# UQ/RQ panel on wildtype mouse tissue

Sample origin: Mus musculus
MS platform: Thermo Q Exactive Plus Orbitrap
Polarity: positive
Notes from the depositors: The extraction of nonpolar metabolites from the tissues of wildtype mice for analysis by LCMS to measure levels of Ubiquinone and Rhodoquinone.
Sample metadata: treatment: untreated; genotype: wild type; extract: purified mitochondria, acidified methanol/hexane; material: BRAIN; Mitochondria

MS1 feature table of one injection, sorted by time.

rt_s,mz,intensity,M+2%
684,687.196,4.2e4,-
684,734.671,1.2e5,-
684,856.567,6.3e4,-
685,900.540,4.9e4,-
685,803.538,4.2e4,-
685,882.518,1.3e5,-
686,884.740,4.2e4,-
686,903.572,6.3e4,-
686,771.561,5.0e4,-
686,744.583,9.5e4,-
686,738.554,9.1e4,-
687,877.528,1.1e5,-
687,914.458,6.1e4,-
687,851.478,4.6e4,-
687,889.581,7.8e4,-
687,787.484,4.4e4,-
688,819.572,9.3e4,-
688,863.524,4.3e4,-
688,883.521,6.6e4,-
688,821.596,5.6e4,-
688,915.466,4.9e4,-
688,856.580,7.2e4,-
688,914.448,7.0e4,-
688,851.486,5.0e4,-
689,820.603,1.1e5,-
689,798.545,9.2e4,-
689,908.513,8.8e4,-
689,734.298,4.8e4,-
690,883.509,5.3e4,-
